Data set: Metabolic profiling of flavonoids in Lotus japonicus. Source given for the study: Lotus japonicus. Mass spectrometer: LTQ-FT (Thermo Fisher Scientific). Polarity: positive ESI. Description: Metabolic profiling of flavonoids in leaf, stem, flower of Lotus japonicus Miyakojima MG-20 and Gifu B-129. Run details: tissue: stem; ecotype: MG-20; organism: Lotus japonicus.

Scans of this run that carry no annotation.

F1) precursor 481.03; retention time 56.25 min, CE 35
mz,intensity
439.01,13
440.00,100
441.01,16
456.92,4
457.64,16

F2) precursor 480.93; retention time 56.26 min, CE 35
mz,intensity
437.97,7
439.07,17
439.95,100
441.00,17
456.82,4
457.56,17

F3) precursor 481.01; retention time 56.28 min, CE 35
mz,intensity
438.01,41
439.20,18
440.01,100
440.98,18
455.67,5
456.71,4
457.53,15

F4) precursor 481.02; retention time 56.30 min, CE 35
mz,intensity
438.07,14
439.06,13
440.02,100
440.99,16
457.39,18

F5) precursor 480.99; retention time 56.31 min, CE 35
mz,intensity
438.06,25
439.04,13
440.00,100
440.99,15
457.54,16

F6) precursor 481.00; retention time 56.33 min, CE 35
mz,intensity
438.02,6
439.07,12
440.01,100
440.96,15
457.41,17

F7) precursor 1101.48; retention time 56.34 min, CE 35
mz,intensity
339.19,4
485.32,13
486.26,9
504.24,4
607.26,10
632.33,4
647.31,21
648.34,4
665.30,100
666.36,12
745.38,3
834.38,4
859.30,4
891.42,6
892.32,13
1043.40,35
1083.53,24
1084.55,8

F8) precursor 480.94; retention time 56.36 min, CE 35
mz,intensity
438.07,44
439.04,13
440.01,100
441.01,16
455.61,7
457.42,19

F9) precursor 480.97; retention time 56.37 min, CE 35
mz,intensity
439.02,13
440.02,100
440.98,18
456.95,5
457.65,13

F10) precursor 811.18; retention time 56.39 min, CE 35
mz,intensity
308.21,5
438.06,11
439.25,3
456.44,3
555.42,3
665.80,7
666.48,10
680.11,70
681.10,15
722.66,18
723.69,8
728.11,5
736.39,95
737.09,100
788.17,25
789.05,7
793.15,7
794.00,8
801.74,12

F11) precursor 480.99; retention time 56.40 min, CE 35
mz,intensity
438.06,6
438.98,10
439.98,100
441.07,15
457.52,15

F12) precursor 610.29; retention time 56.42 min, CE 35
mz,intensity
195.09,14
236.19,9
365.23,10
366.19,4
368.25,11
397.23,100
398.25,26
399.43,3
436.19,12
437.26,3
448.19,96
449.22,23
450.25,5
577.27,22
578.29,7

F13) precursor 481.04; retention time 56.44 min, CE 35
mz,intensity
439.35,27
440.03,100
440.99,17
456.57,5
457.51,15

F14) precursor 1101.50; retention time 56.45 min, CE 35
mz,intensity
339.27,5
485.31,14
486.30,8
504.32,4
607.31,9
632.37,4
647.39,20
648.48,4
665.31,100
666.29,11
745.33,4
834.41,5
859.34,3
891.42,5
892.38,14
1043.42,32
1083.53,21
1084.58,8

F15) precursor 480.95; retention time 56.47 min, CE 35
mz,intensity
438.33,100
439.39,25
440.12,97
455.60,13
456.63,4
457.51,19

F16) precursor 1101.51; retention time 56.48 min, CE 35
mz,intensity
608.51,47
617.58,60
647.44,65
648.57,28
665.46,100
857.87,26
971.36,16
1043.76,75
1056.99,14

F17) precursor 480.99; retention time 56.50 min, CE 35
mz,intensity
438.96,12
439.96,100
440.94,17
457.39,18

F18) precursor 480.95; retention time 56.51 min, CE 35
mz,intensity
437.95,3
438.98,12
439.98,100
441.01,15
456.73,4
457.50,16

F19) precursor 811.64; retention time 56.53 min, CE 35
mz,intensity
438.10,4
665.90,3
666.97,4
679.82,16
680.51,16
681.60,4
722.46,8
723.43,3
736.55,100
737.38,18
738.07,6
788.08,18
788.88,4
792.92,6
793.82,3
801.78,22
802.53,6

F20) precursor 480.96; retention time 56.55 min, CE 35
mz,intensity
438.05,10
439.07,13
440.02,100
440.98,15
457.42,18

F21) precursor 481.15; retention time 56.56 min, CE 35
mz,intensity
438.99,12
439.98,100
440.96,16
456.86,4
457.56,15

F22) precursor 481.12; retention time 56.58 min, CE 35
mz,intensity
438.25,41
439.43,31
440.11,100
440.98,10
455.65,6
456.71,5
457.53,19

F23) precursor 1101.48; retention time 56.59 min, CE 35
mz,intensity
339.25,5
485.34,14
486.30,9
504.36,4
607.33,9
632.42,4
647.31,21
648.32,4
665.30,100
666.30,11
745.32,4
834.28,4
859.36,4
891.40,5
892.34,14
1043.41,34
1044.36,3
1083.58,23
1084.58,6

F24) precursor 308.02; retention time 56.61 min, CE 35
mz,intensity
174.95,10
180.12,4
202.00,31
208.08,7
209.13,12
216.09,3
222.93,3
244.05,100
245.07,27
265.94,67
266.89,16
279.98,99
281.03,12

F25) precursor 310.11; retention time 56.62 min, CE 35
mz,intensity
175.02,4
177.07,8
197.01,7
202.10,15
203.11,5
204.08,22
208.11,5
209.19,10
210.13,4
211.28,7
235.19,5
239.99,3
244.05,38
245.07,21
246.02,77
247.10,19
253.09,4
255.16,3
266.96,9
267.95,68
268.95,11
281.00,13
282.01,100
283.03,11
284.04,4
293.27,4

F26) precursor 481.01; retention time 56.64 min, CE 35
mz,intensity
437.96,5
439.26,23
439.98,100
440.99,19
457.34,20

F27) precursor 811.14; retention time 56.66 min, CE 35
mz,intensity
438.11,8
666.20,9
679.89,33
680.54,25
681.34,4
722.63,13
727.66,3
736.56,100
737.57,20
787.81,10
788.52,11
793.20,7
794.04,4
801.73,6

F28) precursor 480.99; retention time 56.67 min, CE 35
mz,intensity
437.99,3
439.24,21
439.97,100
440.96,18
456.60,5
457.54,17
458.69,3

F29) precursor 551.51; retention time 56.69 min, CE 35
mz,intensity
183.24,4
185.17,4
210.18,10
211.11,9
243.12,3
324.18,100
325.15,17
381.36,4
389.64,7
390.34,3
437.53,4
438.20,13
446.30,6
461.83,4
469.05,8
485.85,6
494.73,10
495.36,8
503.98,3
536.23,7
542.20,10
542.89,3

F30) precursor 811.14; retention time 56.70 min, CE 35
mz,intensity
438.08,6
666.08,8
679.80,19
680.48,18
681.24,7
722.60,9
736.53,100
737.53,17
787.82,8
788.64,7
793.04,8
802.50,4

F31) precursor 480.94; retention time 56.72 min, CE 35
mz,intensity
438.04,11
438.98,11
439.96,100
440.92,16
456.68,3
457.55,16

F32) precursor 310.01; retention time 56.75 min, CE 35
mz,intensity
174.99,4
176.98,9
180.06,3
202.01,12
202.97,4
204.05,20
208.14,5
209.13,7
210.16,5
211.18,5
244.01,28
245.11,19
246.01,53
247.13,15
266.89,6
267.90,58
268.88,5
281.06,14
282.05,100
283.13,9

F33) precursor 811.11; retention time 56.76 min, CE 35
mz,intensity
438.06,9
666.00,8
680.09,43
681.05,10
722.56,11
727.98,4
736.57,100
737.51,20
788.11,19
789.63,3
793.62,8
801.63,7

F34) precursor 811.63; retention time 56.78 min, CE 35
mz,intensity
438.12,8
439.17,4
555.37,5
626.24,3
666.03,12
666.98,4
680.10,61
681.02,7
722.62,11
723.45,5
728.08,4
736.36,100
737.03,100
738.13,10
788.13,31
789.03,8
792.91,4
793.60,8
794.44,4
801.82,23

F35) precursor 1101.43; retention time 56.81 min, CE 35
mz,intensity
339.14,4
391.35,4
485.28,12
486.20,9
504.26,5
536.23,5
607.36,11
632.28,4
647.28,21
648.41,8
665.29,100
666.30,21
834.39,6
859.44,4
891.72,7
892.40,11
1043.42,41
1044.43,6
1083.54,22
1084.63,11

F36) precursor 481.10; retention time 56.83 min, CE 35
mz,intensity
439.04,13
440.01,100
440.99,18
456.94,8
457.72,10

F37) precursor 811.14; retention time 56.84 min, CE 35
mz,intensity
437.97,8
665.97,11
680.10,48
681.09,10
722.70,13
727.70,6
736.54,100
737.51,26
788.11,18
789.11,4
793.04,8
801.65,7

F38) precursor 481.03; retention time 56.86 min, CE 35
mz,intensity
438.97,14
439.96,100
441.01,17
456.43,4
457.51,15

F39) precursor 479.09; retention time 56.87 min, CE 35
mz,intensity
437.98,100
438.99,19
455.61,16

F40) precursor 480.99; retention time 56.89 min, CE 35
mz,intensity
439.25,19
439.97,100
440.93,18
456.53,4
457.52,17
